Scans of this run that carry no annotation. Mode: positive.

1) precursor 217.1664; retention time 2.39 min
strong (>30%): 91.0550 124.1130
medium (5-30%): 93.0694 94.0724 96.0800 110.0983 115.0540 125.1146 129.0727 131.0515 140.1061 141.0696 142.1230 145.0657 157.0666 158.0729 173.0627 174.0689
weak (<5%): 95.0848 107.0842 109.1005 116.0617 126.0924 128.0622 137.0918 175.0693 186.0711 201.0882

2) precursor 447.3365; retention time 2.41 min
strong (>30%): 124.1123 324.2166
medium (5-30%): 96.0800 125.1137 224.1645 254.1748 325.2203
weak (<5%): 93.0690 287.0546 445.3057

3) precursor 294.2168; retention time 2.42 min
strong (>30%): 91.0526 93.0687 110.0973
medium (5-30%): 94.0731 121.1016 122.1047 123.0787 124.1153 131.0840
weak (<5%): 106.0733 108.0851 149.0949 222.0571 224.1771

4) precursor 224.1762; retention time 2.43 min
strong (>30%): 124.1137
medium (5-30%): 91.0541 93.0696 125.1155 140.1074
weak (<5%): 94.0695 95.0815 96.0807

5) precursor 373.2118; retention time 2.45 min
strong (>30%): 91.0554 110.0958 124.1118 151.0357 193.1609 278.1369 287.0568
medium (5-30%): 96.0790 98.0853 111.0813 133.0923 135.1167 137.0605 140.1079 146.0319 147.0442 149.0563 167.0723 170.0974 179.0356 189.0658 224.1660 262.1504 274.0587 306.1962 319.0416 324.2312 370.2561

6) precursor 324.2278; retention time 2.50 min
strong (>30%): 93.0672 110.0972 124.1140 137.0598 207.0665 322.2037
medium (5-30%): 91.0542 122.0388 125.1143 130.0642 131.0499 136.0508 140.1047 145.1013 149.0558 160.0480 161.0347 175.0736 189.0545 203.0700 208.0671 224.1743 231.0763 277.1418 291.0622 306.1723 310.1169

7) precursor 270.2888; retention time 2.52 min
strong (>30%): 115.0565 124.1112 133.8341 147.0342 174.0440 255.1376

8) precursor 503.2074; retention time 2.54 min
strong (>30%): 137.0605 251.1085 279.1028 291.1027 292.1089 311.1281 323.1286
medium (5-30%): 138.0648 161.0614 175.0764 187.0764 199.0754 219.0823 231.0806 247.0766 248.0838 252.1130 259.0763 260.0844 261.0903 263.1089 276.0799 277.0876 280.1076 293.1090 308.1058 312.1337 324.1313

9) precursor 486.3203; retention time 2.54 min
strong (>30%): 124.1132 324.2551
medium (5-30%): 96.0797 125.1147 224.1666 325.2598 483.2190 484.2432
weak (<5%): 91.0540 93.0688 110.0935 306.2407 308.1890 326.2627 366.2681 367.0804

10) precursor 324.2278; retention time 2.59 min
strong (>30%): 124.1128 322.2029
medium (5-30%): 93.0720 94.0726 125.1171
weak (<5%): 91.0553 96.0812 123.0433 137.0951 140.1171 249.1742

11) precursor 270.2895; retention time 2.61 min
strong (>30%): 91.0520 93.0660 124.1128
medium (5-30%): 95.0870 97.0579 105.0673 115.0553 117.0720 125.1122 141.0708 142.0764 145.0602 147.0219 157.0712 158.0747 160.0438 161.0517 177.0478 189.0361 196.1345 201.1171 210.1532 250.1405 252.1942

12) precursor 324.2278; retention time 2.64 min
strong (>30%): 124.1134
medium (5-30%): 91.0531 93.0693 125.1141 140.1093
weak (<5%): 96.0820 109.0997

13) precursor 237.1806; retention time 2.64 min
strong (>30%): 124.1128
medium (5-30%): 80.8870 91.0543 92.0546 93.0688 95.0865 96.0814 109.0872 125.1142 143.0891
weak (<5%): 141.1228 142.1215

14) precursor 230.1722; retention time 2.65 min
strong (>30%): 91.0529 93.0680 124.1123
medium (5-30%): 92.0582 95.0793 96.0834 97.0249 105.0714 107.0840 108.0787 109.0852 110.0978 119.0810 142.1230 143.1196
weak (<5%): 125.1014 129.0725 133.1024 140.1037 145.1005

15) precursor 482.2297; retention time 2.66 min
strong (>30%): 91.0535 93.0696 110.0968 201.0551 305.0793 337.1073
medium (5-30%): 92.0546 94.0729 95.0835 124.1125 125.1127 137.0606 163.0392 265.0873 277.0914 289.0609 290.0609 297.1077 306.0916 307.0909 308.1112 323.0958 325.1062 338.1125 339.1010 355.1094 387.7102 454.2195

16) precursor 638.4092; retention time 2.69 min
strong (>30%): 124.1142 142.1243 458.3267
medium (5-30%): 96.0806 125.1172 238.1448 239.1523 440.3150 459.3300 460.3420 461.3458 476.3365
weak (<5%): 93.0699 143.1270 468.2604 477.3392 636.3244

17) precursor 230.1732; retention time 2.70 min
strong (>30%): 91.0551 93.0687 124.1136
medium (5-30%): 92.0546 96.0795 105.0708 109.0895 110.0979 119.0815 125.1185 142.1222 145.0996
weak (<5%): 94.0699 121.0977 131.0905 133.0692 140.1118 161.0959

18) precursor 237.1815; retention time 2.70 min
strong (>30%): 124.1133
medium (5-30%): 91.0523 93.0683 96.0819 107.0876 125.1158 140.1068
weak (<5%): 94.0675 95.0788 108.0867 121.0998 131.0810 141.1080

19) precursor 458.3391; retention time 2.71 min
strong (>30%): 124.1130 142.1237
medium (5-30%): 93.0698 96.0797 125.1190 143.1270 238.1451 239.1537 266.1779
weak (<5%): 110.0960 240.1541

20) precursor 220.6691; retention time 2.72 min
strong (>30%): 91.0556 93.0685 124.1128 142.1211
medium (5-30%): 92.0583 94.0777 95.0866 103.0511 105.0711 106.0758 107.0804 109.0727 117.0703 119.0859 123.1060 125.1131 128.0606 129.0751 130.0763 131.0832 140.1118 143.0823 145.0987 159.1190 203.1841
weak (<5%): 146.1021

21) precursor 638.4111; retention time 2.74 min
strong (>30%): 124.1136 142.1241 458.3263 460.3405
medium (5-30%): 96.0804 125.1162 238.1450 239.1520 440.3143 459.3286 461.3451 476.3364 477.3398 636.3705
weak (<5%): 93.0693 143.1257 441.3150 462.3495

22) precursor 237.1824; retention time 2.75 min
strong (>30%): 93.0695 124.1129
medium (5-30%): 91.0536 125.1152 140.1092
weak (<5%): 92.0559 94.0678 95.0823 96.0838 97.0813 105.0686 107.0835 141.1132

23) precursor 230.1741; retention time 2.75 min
strong (>30%): 91.0536 93.0684 124.1134
medium (5-30%): 92.0595 96.0799 107.0854 110.0960 119.0878 125.1139 140.1098 142.1239
weak (<5%): 94.0700 95.0753 105.0689 111.0982 121.0626 130.0600 133.0939 145.1044 223.1721 224.1655

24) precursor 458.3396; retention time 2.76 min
strong (>30%): 124.1131 142.1229 266.1773
medium (5-30%): 91.0558 96.0809 121.1055 125.1162 133.1023 143.1243 147.0418 203.0892 238.1451 239.1494 250.1749 252.0859 261.0765 267.1807 293.1647 327.1956 438.1760 456.3011
weak (<5%): 110.0974 128.0962 137.0297 223.1570 268.1880 350.2315 375.7926

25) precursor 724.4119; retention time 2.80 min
strong (>30%): 124.1136 142.1234 458.3261 459.3293
medium (5-30%): 96.0805 125.1161 238.1433 239.1519 460.3398 476.3361
weak (<5%): 93.0688 140.1073 143.1256 440.3145 441.3192 461.3455 477.3380 680.3950

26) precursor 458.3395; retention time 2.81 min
strong (>30%): 124.1128 142.1231
medium (5-30%): 93.0674 125.1181 143.1286 238.1480 239.1521 266.1777 268.1916
weak (<5%): 91.0565 94.0704 96.0813 110.0942 240.1557 456.3195

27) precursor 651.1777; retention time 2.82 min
strong (>30%): 124.1136 468.2597 648.3007
medium (5-30%): 93.0681 96.0826 110.0992 125.1172 197.1443 271.0580 466.2398 469.2647 470.2545 490.3146 649.3075
weak (<5%): 95.0860 127.0422 140.1079 147.0455 207.0613 325.2154 405.2170 437.2407 449.2339 481.2519 492.3507 493.2478 525.2808 569.3277

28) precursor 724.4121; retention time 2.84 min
strong (>30%): 124.1140 458.3272
medium (5-30%): 96.0805 125.1163 142.1240 238.1447 459.3299 460.3408 461.3455 476.3378
weak (<5%): 93.0692 143.1265 239.1517 440.3156 477.3394 680.3998

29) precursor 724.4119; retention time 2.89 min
strong (>30%): 124.1129 458.3264
medium (5-30%): 96.0799 125.1155 142.1236 238.1452 272.0634 353.0947 423.0803 440.3131 459.3279 460.3391 461.3487 476.3332 544.3220 620.3749
weak (<5%): 93.0694 143.1268 207.0676 239.1538 289.2122 441.3125 456.3107 477.3391 562.3350 621.3876 680.3956 722.3491

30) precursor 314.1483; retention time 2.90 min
strong (>30%): 117.0331 121.0651 145.0274 149.0601
medium (5-30%): 93.0725 103.0555 118.0371 122.0696 124.1064 134.0354 146.0288 177.0534 178.0561 186.0515 209.1053 314.1448
weak (<5%): 91.0565 95.0508 109.1050 151.0706 251.0820 270.2757 301.1054

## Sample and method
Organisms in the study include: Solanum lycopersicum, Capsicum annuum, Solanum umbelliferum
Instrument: micrOTOF-Q II
Preparation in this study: Tissue extracted in 2:2:1 ethyl acetate:methanol:water with bead beating, dried, resuspended in 9:1 methanol:water; Agilent 1290 UHPLC, C18 Kinetex column, Bruker QTOF ESI positive, DDA.
This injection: material: stem; extract: ethyl acetate:methanol:water 2:2:1
Dataset: 3D Nightshades MTQ
Tags: Plant, Metabolomics, Untargeted Metabolomics, GNPS, Nightshade
